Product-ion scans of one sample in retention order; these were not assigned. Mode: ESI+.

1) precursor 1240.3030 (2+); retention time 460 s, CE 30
667.4720 100
668.4746 44
850.5360 40
617.4540 34
184.0744 29
851.5327 24
791.4560 24
618.4589 23
1717.1675 20
546.0935 20

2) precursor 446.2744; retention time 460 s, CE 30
107.2994 100
222.8762 93
163.3574 91
431.8256 86
60.9918 81
61.5492 77

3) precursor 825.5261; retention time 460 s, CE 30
184.0731 100
146.9820 18
643.4727 15
667.4689 9
617.4608 8
767.4567 6
185.0752 6
237.9368 5
280.8142 4
630.2631 4

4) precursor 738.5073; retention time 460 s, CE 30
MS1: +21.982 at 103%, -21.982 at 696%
555.4373 100
146.9825 91
184.0731 90
569.4564 74
447.0703 70
738.5124 65
122.1531 61
93.0702 60

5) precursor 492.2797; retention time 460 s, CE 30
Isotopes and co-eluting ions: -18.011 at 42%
142.3010 100
391.7609 99
91.5172 96
92.5315 95
228.6976 92
159.7153 87
60.7978 83
221.9780 81
83.9604 79

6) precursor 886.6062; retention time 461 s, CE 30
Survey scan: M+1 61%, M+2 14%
184.0732 100
828.5515 5

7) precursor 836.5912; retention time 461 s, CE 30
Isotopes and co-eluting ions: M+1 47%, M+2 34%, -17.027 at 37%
184.0732 100

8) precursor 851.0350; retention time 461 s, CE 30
667.4697 100
146.9816 65
668.4727 53
791.4608 18
792.4642 11
645.4890 5

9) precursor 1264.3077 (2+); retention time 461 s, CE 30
667.4686 100
850.5333 48
791.4663 40
668.4704 36
792.4614 19
851.5488 17
184.0740 10
1711.7067 9
542.9198 7
206.1426 6

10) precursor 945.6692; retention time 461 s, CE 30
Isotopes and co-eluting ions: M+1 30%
184.0730 100
526.3288 12
524.3153 9
828.5500 8
301.0125 8
300.0135 7
302.0143 4
125.0001 4

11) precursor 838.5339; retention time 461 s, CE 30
184.0732 100
655.4680 47
146.9817 23
656.4771 8
779.4638 7
185.0761 6
667.4709 6
184.0524 4
643.4659 4

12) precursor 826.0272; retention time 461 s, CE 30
184.0731 100
643.4691 46
146.9814 34
767.4579 13
621.4907 9
667.4745 7
184.0524 5

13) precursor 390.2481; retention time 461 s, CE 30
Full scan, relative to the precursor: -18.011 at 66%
149.0227 100
87.5285 13
167.0341 13
193.1075 11
67.1109 11
51.2100 11

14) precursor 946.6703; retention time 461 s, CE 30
184.0728 100
302.0106 17
185.0768 10
527.3380 8
300.0154 7
365.8646 6
348.2566 6
103.9686 6

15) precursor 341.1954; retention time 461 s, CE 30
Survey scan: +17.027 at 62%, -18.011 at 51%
52.5085 100
193.5867 94
61.3550 93

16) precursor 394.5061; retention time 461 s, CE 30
235.0141 100
103.2014 98
202.7223 90
62.8121 82

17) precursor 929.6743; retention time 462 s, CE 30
184.0741 100
103.4716 43
200.6725 38
164.7261 37

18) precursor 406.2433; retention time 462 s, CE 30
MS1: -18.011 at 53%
99.0430 100
80.8801 78
87.0830 66

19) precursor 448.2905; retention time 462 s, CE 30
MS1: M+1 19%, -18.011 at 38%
88.1121 100
64.3413 46
97.0645 40
128.4647 40
379.5202 38
79.5919 38
150.3634 36
52.2612 34

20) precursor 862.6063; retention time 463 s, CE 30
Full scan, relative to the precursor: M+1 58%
184.0732 100
795.8917 4
804.5676 4

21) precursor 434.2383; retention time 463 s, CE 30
88.1119 100
343.1944 60
195.0974 55
208.1947 54

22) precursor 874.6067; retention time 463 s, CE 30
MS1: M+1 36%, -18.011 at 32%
184.0729 100
459.4695 14
467.7720 13
629.4685 11

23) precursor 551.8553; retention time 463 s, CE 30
166.1876 100
179.0827 98
206.2252 89
260.0511 87
354.3037 86
194.1575 83

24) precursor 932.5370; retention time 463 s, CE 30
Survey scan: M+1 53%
667.4692 100
791.4678 35
184.0741 17
668.4855 15
146.9812 15
155.1329 12

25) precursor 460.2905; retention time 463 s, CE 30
159.0657 100
383.3170 94
119.0859 65
304.7259 60

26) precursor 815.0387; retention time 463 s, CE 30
184.0732 100
184.0524 5
86.0967 5

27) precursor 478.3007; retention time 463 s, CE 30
88.1119 100
276.8457 26
60.6196 25
100.8779 24
96.6446 23
89.7711 23
170.4231 23

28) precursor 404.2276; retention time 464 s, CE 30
88.1118 100
58.4949 44
101.6455 43
60.7990 40
77.0278 40
78.2047 39
58.3682 38
213.0862 37

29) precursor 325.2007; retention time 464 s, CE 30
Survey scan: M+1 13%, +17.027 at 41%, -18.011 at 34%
123.0800 100
68.6219 91
123.6723 88
165.4432 86
248.2681 76
107.5622 72
58.9066 71

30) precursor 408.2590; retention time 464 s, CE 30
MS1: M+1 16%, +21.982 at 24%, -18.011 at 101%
128.3620 100
195.1224 100
219.4306 99
66.4015 98
210.2981 98
71.6880 96
61.1512 92
53.0956 89

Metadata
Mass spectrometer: Thermo Orbitrap ID-X Tribrid
Sample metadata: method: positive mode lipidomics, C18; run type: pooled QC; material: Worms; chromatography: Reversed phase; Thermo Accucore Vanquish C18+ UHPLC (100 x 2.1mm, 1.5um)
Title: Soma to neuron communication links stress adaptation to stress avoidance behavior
